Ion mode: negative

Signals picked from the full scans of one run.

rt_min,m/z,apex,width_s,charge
15.42,789.217,1.4e1,8,-
15.46,715.187,1.4e1,9,-
15.46,368.969,5.1e0,11,-
15.48,161.895,1.4e1,16,-
15.48,237.876,1.0e1,7,-
15.49,101.937,1.0e1,7,-
15.51,223.800,1.5e1,13,-
15.51,174.864,7.1e0,9,-
15.54,267.784,7.1e0,10,-
15.58,169.883,7.1e0,12,-
15.59,159.896,1.3e1,9,-
15.59,140.903,9.1e0,15,-
15.59,158.892,9.1e0,11,-
15.61,207.865,1.5e1,10,-
15.65,278.780,1.4e1,6,-
15.66,316.735,1.1e1,10,-
15.68,637.139,1.4e1,7,-
15.68,199.854,1.2e1,11,-
15.71,1002.281,1.3e1,7,-
15.71,132.924,1.1e1,12,-
15.71,380.703,8.1e0,10,-
15.73,490.618,1.2e1,8,-
15.75,486.282,7.1e0,7,-
15.76,805.225,9.8e0,6,-
15.80,383.731,1.5e1,8,-
15.80,172.963,1.4e1,13,-
15.80,492.599,1.1e1,7,-
15.80,472.653,7.1e0,10,-
15.82,146.895,8.5e0,7,-
15.87,436.677,1.0e1,5,-
15.87,161.889,6.3e0,18,-
15.88,1001.252,1.6e1,7,1
15.90,118.931,1.2e1,14,-
15.92,134.865,8.1e0,8,-
15.93,358.728,1.0e1,7,-
15.93,159.892,7.1e0,15,-
15.93,928.234,6.1e0,8,-
15.95,1001.272,1.3e1,7,-
15.99,280.785,1.3e1,9,-
15.99,132.929,1.0e1,28,-
16.00,102.934,7.1e0,10,-
16.00,130.934,5.1e0,22,-
16.02,380.698,1.0e1,9,-
16.04,132.868,5.1e0,7,-
16.05,583.529,1.0e1,5,-
16.05,367.724,6.1e0,7,-
16.07,581.557,8.1e0,8,-
16.07,425.107,5.1e0,18,-
16.10,481.645,1.4e1,10,-
16.10,198.831,1.1e1,12,-
16.10,141.924,7.1e0,13,-
16.12,108.937,6.1e0,5,-
16.14,981.280,7.1e0,7,-
16.14,486.291,6.1e0,9,-
16.14,160.903,5.1e0,8,-
16.14,638.157,4.1e0,6,-
16.16,396.688,1.2e1,10,-
16.16,191.871,8.1e0,11,-
16.17,483.634,1.4e1,11,-
16.17,368.984,1.0e1,8,-
16.17,125.935,8.1e0,7,-
16.17,927.224,8.1e0,6,-
16.19,325.185,1.2e1,16,-
16.19,267.787,1.0e1,8,-
16.19,1002.276,5.1e0,10,-
16.21,180.873,1.1e1,15,-
16.21,198.868,9.1e0,13,-
16.21,154.949,6.1e0,6,-
16.21,142.894,5.1e0,9,-
16.21,150.919,4.1e0,13,-
16.22,325.190,1.5e1,6,-
16.22,355.166,6.1e0,6,-
16.24,390.714,1.1e1,11,-
16.26,144.922,1.3e1,11,-
16.26,218.826,5.7e0,6,-
16.27,142.886,6.1e0,9,-
16.27,195.843,4.1e0,8,-
16.29,494.607,8.1e0,6,-
16.31,125.933,1.1e1,21,-
16.34,264.788,7.1e0,9,-
16.34,382.706,6.1e0,9,-
16.36,405.663,1.6e1,7,-
16.36,316.734,1.5e1,6,-
16.36,191.866,1.1e1,8,-
16.38,201.862,1.6e1,15,-
16.39,637.162,8.2e0,7,-
16.41,264.783,1.1e1,7,-
16.41,176.854,5.1e0,8,-
16.41,398.705,4.1e0,7,-
16.41,116.187,3.0e0,7,-
16.43,289.776,1.1e1,8,-
16.43,141.924,9.1e0,9,-
16.43,195.860,9.1e0,8,-
16.44,118.929,9.6e0,9,-
16.44,102.936,6.1e0,8,-
16.48,132.926,1.5e1,12,-
16.48,294.801,1.2e1,9,-
16.48,132.994,5.6e0,7,-
16.50,284.790,5.4e0,7,-
16.51,132.922,1.4e1,8,-
16.51,715.175,6.1e0,7,-
16.53,263.786,6.1e0,10,-
16.55,153.882,8.1e0,20,-
16.55,353.715,6.1e0,7,-
16.56,280.794,1.4e1,7,-
16.58,225.800,1.3e1,8,-
16.60,289.765,1.5e1,9,-
16.60,184.870,5.1e0,9,-
16.61,317.769,6.1e0,8,-
16.65,167.879,4.1e0,6,-
16.67,217.827,4.1e0,11,-
16.68,191.867,1.1e1,16,-
16.70,494.601,7.1e0,11,-
16.70,116.185,3.0e0,13,-
16.72,264.779,9.5e0,11,-
16.72,447.636,6.1e0,9,-
16.72,425.103,5.1e0,13,-
16.72,116.679,4.1e0,4,-
16.73,194.909,8.1e0,10,-
16.73,258.833,6.2e0,12,-
16.75,132.926,1.4e1,20,-
16.75,201.859,1.3e1,7,-
16.75,926.235,9.6e0,9,-
16.75,351.724,8.6e0,7,-
16.75,420.701,4.1e0,8,-
16.75,136.863,3.0e0,5,-
16.77,215.825,1.1e1,10,-
16.77,387.726,6.1e0,6,-
16.78,134.870,6.1e0,5,-
16.78,179.862,5.1e0,9,-
16.82,118.930,6.8e0,10,-
16.82,988.178,3.0e0,5,-
16.84,392.706,1.3e1,11,-
16.84,115.869,6.2e0,10,-
16.84,485.282,6.1e0,10,-
16.84,141.926,5.1e0,4,-
16.84,218.982,4.1e0,7,-
16.85,225.799,1.0e1,6,-
16.85,207.862,9.1e0,13,-
16.85,163.002,3.0e0,6,-
16.87,113.992,9.7e0,10,-
16.87,152.921,6.1e0,17,-
16.89,194.905,4.1e0,7,-
16.90,166.871,5.1e0,9,-
16.90,183.989,3.0e0,8,-
16.90,478.626,2.0e0,9,-
16.92,164.872,7.1e0,14,-
16.92,263.792,7.1e0,10,-
16.92,395.692,2.0e0,12,-
16.94,144.883,1.0e1,7,-
16.94,132.993,8.1e0,6,-
16.94,132.872,6.1e0,12,-
16.94,134.864,3.0e0,17,-
16.94,119.003,3.0e0,7,-
16.95,159.896,5.1e0,8,-
16.97,310.799,1.1e1,10,-
16.97,316.733,1.1e1,15,-
16.97,368.986,9.8e0,11,-
16.97,230.843,4.1e0,11,-
16.99,310.739,1.4e1,5,-
16.99,289.769,1.4e1,14,-
16.99,221.863,1.3e1,4,-
16.99,219.868,1.2e1,5,-
16.99,225.795,1.1e1,9,-
16.99,142.883,6.8e0,5,-
16.99,117.165,5.1e0,10,-
16.99,173.962,5.1e0,7,-
17.01,113.988,1.1e1,6,-
17.01,376.702,8.1e0,7,-
17.01,153.882,6.6e0,7,-
17.01,152.915,5.8e0,8,-
17.01,387.833,2.0e0,10,-
17.02,264.789,8.1e0,8,-
17.02,286.783,5.1e0,8,-
17.04,485.295,8.3e0,18,-
17.04,143.000,4.1e0,15,-
17.06,299.791,5.1e0,8,-
17.07,144.925,1.6e1,4,-
17.07,116.184,5.1e0,7,-
17.07,438.677,2.0e0,6,-
17.11,167.883,5.1e0,7,-
17.11,161.920,4.1e0,11,-
17.12,132.992,9.1e0,7,-
17.12,197.854,8.1e0,7,-
17.12,116.091,5.1e0,4,-
17.14,144.922,1.2e1,14,-
17.14,213.827,1.0e1,14,-
17.14,115.852,4.1e0,6,-
17.14,237.040,3.0e0,8,-
17.16,926.216,1.0e1,14,-
17.16,127.901,7.1e0,9,-
17.16,141.927,5.1e0,9,-
17.16,443.649,2.0e0,7,-
17.18,368.981,1.1e1,12,-
17.19,307.762,5.6e0,5,-
17.19,418.970,5.1e0,6,-
17.19,320.786,3.0e0,6,-
17.21,319.765,1.0e1,12,-
17.21,223.805,1.0e1,10,-
17.21,284.792,7.1e0,7,-
